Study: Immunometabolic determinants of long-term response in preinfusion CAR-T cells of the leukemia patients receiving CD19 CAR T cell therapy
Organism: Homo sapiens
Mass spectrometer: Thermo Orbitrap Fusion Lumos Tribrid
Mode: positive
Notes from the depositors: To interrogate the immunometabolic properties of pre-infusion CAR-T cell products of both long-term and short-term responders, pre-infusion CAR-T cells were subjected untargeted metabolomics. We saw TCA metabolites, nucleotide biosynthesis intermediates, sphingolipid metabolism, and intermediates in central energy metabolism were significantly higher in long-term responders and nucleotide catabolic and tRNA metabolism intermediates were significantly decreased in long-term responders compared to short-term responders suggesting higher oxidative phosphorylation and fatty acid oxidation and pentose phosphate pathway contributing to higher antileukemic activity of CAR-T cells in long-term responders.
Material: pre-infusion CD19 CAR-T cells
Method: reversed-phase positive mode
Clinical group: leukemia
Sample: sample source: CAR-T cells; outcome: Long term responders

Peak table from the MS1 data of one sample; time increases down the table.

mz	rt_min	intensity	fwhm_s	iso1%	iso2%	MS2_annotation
813.684	11.92	2.0e6	11	58	-
603.535	11.92	1.7e6	11	-	-
357.147	11.92	1.7e6	6	16	-
136.062	11.94	1.9e6	7	-	-
832.584	11.94	1.7e6	10	-	-
629.551	11.95	3.3e6	5	40	16
782.569	11.96	1.0e7	9	49	-	C42H82NNaO8P+
809.588	11.96	3.1e6	10	-	-
780.552	11.96	3.0e6	9	41	-	C42H80NNaO8P+
810.600	11.96	2.9e6	15	42	-
756.553	11.96	2.6e6	10	45	-
614.643	11.96	2.6e6	6	-	-
911.561	11.96	2.1e6	4	50	27	C47H85NaO13P+
785.588	11.96	1.8e6	10	-	-
158.964	11.97	2.2e6	5	-	-
226.952	11.98	1.3e7	4	4	-
122.096	11.98	1.3e7	3	9	-	C8H12N+
202.216	11.98	1.1e7	3	8	-
362.927	11.98	3.2e6	3	8	-
498.902	11.98	2.0e6	3	-	-
118.086	11.99	2.6e7	4	5	-
430.914	11.99	4.0e6	3	7	-
760.585	12.01	3.3e7	12	48	13	PC 34:1, C42H82NO8P [M+H]+
758.570	12.01	1.3e7	11	44	-	C42H80NO8P [M+H]+
734.570	12.01	9.3e6	11	44	11
808.584	12.01	6.2e6	10	-	-
787.604	12.01	4.7e6	12	-	-
784.583	12.01	3.9e6	10	-	-
806.569	12.01	3.1e6	10	-	-	C46H80NO8P [M+H]+
732.554	12.01	2.3e6	10	43	-
774.601	12.01	1.9e6	12	59	-
746.607	12.01	1.8e6	11	50	-
703.575	12.02	4.6e6	11	45	10
338.342	12.03	6.6e6	4	22	3	FA 22:1 amide, C22H43NO [M+H]+
151.035	12.04	3.6e6	3	9	14
125.986	12.05	1.2e7	4	3	-
167.013	12.05	8.4e6	4	5	-
184.986	12.05	5.9e6	5	5	39
102.034	12.05	3.3e6	2	-	-
255.944	12.05	3.2e6	3	6	19
